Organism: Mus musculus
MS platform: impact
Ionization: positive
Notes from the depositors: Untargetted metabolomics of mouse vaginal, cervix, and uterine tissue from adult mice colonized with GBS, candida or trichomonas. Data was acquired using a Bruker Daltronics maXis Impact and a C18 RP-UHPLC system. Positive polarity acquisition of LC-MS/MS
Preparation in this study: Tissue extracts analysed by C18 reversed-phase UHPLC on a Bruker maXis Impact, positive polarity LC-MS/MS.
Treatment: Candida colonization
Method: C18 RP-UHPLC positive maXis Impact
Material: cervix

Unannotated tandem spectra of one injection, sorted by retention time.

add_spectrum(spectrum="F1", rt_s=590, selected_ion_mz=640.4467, mz_array=[145.1036,283.2610,637.4499,638.7451,640.4493], intensity_array=[0.045,0.067,0.047,0.130,1.000])

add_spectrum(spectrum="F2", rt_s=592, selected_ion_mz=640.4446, mz_array=[283.2580,640.4451], intensity_array=[0.034,1.000])

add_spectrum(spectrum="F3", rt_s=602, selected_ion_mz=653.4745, mz_array=[158.9643,226.9542,317.2055,318.2124,373.2331,634.0909,653.4748], intensity_array=[0.074,0.080,0.139,0.046,0.064,0.064,1.000])

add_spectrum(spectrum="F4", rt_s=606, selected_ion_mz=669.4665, mz_array=[158.9635,226.9520,283.2639,311.2968,333.2017,389.2242,669.4688], intensity_array=[0.060,0.111,0.066,0.037,0.025,0.033,1.000])

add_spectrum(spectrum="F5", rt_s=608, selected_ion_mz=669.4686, mz_array=[158.9633,226.9508,283.2629,311.2903,667.9321,669.4673], intensity_array=[0.041,0.156,0.055,0.044,0.030,1.000])

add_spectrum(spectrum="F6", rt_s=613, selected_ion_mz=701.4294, mz_array=[158.9645,184.0713,226.9508,362.9241,631.4915,632.4968,682.7925,698.1420,698.4890,698.9823,699.5042,701.4307], intensity_array=[0.115,0.077,0.347,0.071,0.056,0.062,0.043,0.066,0.132,0.072,0.103,1.000])

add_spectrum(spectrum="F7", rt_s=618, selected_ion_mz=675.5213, mz_array=[226.9495,265.9613,335.2141,391.2454,536.3322,671.9411,672.4528,673.4058,673.4954,675.5205], intensity_array=[0.081,0.059,0.095,0.043,0.051,0.063,0.041,0.044,0.144,1.000])

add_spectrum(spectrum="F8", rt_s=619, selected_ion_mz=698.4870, mz_array=[158.9649,226.9505,265.9601,559.4860,599.5058,629.4797,698.4887], intensity_array=[0.040,0.218,0.029,0.039,0.024,0.025,1.000])

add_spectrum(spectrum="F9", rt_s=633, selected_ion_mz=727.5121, mz_array=[216.9239,226.9508,648.5492,727.5098], intensity_array=[0.044,0.048,0.031,1.000])

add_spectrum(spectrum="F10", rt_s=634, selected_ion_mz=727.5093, mz_array=[216.9230,226.9511,723.8101,724.2488,724.5020,727.5082], intensity_array=[0.067,0.196,0.044,0.047,0.045,1.000])

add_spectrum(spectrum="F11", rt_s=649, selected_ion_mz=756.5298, mz_array=[146.9800,158.9628,184.0728,216.9177,226.9493,265.9604,352.8981,712.3780,713.3881,756.5275], intensity_array=[0.051,0.165,0.270,0.142,0.279,0.110,0.059,0.183,0.064,1.000])

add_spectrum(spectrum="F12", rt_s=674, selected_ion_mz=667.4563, mz_array=[90.9786,158.9630,216.9225,226.9509,227.9535,265.9623,311.2925,362.9280,667.4567], intensity_array=[0.102,0.324,0.067,0.706,0.079,0.085,0.127,0.055,1.000])

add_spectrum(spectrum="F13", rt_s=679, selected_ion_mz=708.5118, mz_array=[90.9783,129.9867,158.9645,197.9722,226.9489,265.9597,439.2065,440.2006,495.2682,496.2682,497.2729,551.2637,551.3278,552.3336,553.3342,607.3919,608.3940,609.4039,663.4551,664.4584,665.4633], intensity_array=[0.039,0.109,0.034,0.039,0.119,0.159,0.044,0.050,0.658,0.216,0.066,0.039,0.802,0.434,0.050,1.000,0.459,0.075,0.723,0.463,0.095])

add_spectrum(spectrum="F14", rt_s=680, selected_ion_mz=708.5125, mz_array=[200.9494,226.9509,265.9655,439.2066,495.2653,496.2764,551.3287,552.3289,553.3443,607.3218,607.3907,608.3939,609.4043,663.3524,663.4539,664.4550,665.4611,708.5049], intensity_array=[0.051,0.053,0.068,0.092,0.557,0.143,1.000,0.260,0.070,0.058,0.844,0.477,0.046,0.044,0.820,0.341,0.127,0.054])

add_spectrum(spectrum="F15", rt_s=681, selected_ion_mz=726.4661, mz_array=[685.4369,686.4406,687.4432], intensity_array=[1.000,0.465,0.103])

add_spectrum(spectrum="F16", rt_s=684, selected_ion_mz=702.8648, mz_array=[90.9768,158.9638,226.9507,265.9634,294.9427,362.9279,430.9081,495.2650,551.3270,607.3917,663.4523], intensity_array=[0.072,0.212,1.000,0.053,0.067,0.127,0.060,0.058,0.062,0.117,0.050])

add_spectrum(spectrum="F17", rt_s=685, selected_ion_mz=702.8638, mz_array=[90.9779,129.9880,158.9628,226.9502,265.9574,294.9373,362.9255,430.9079,495.2646,551.3256,607.3976,663.4562], intensity_array=[0.058,0.041,0.230,1.000,0.064,0.069,0.159,0.042,0.043,0.051,0.031,0.063])

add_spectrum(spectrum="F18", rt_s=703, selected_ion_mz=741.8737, mz_array=[90.9762,129.9870,158.9633,197.9763,226.9508,265.9592,304.9701,313.2712,336.9267,362.9290,401.9434,599.5004,739.2670], intensity_array=[0.076,0.295,0.185,0.055,0.566,1.000,0.056,0.056,0.056,0.167,0.085,0.105,0.070])

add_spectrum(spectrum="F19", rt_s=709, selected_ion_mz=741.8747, mz_array=[90.9790,129.9875,158.9637,197.9731,200.9554,226.9507,265.9612,266.9621,294.9406,313.2712,362.9247,401.9390,469.9249,599.5114,600.5105], intensity_array=[0.125,0.259,0.149,0.176,0.053,0.709,1.000,0.052,0.080,0.070,0.071,0.135,0.055,0.094,0.086])

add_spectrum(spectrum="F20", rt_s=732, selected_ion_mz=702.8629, mz_array=[90.9770,158.9633,226.9505,227.9539,294.9376,362.9256,430.9146], intensity_array=[0.052,0.207,1.000,0.038,0.053,0.157,0.073])
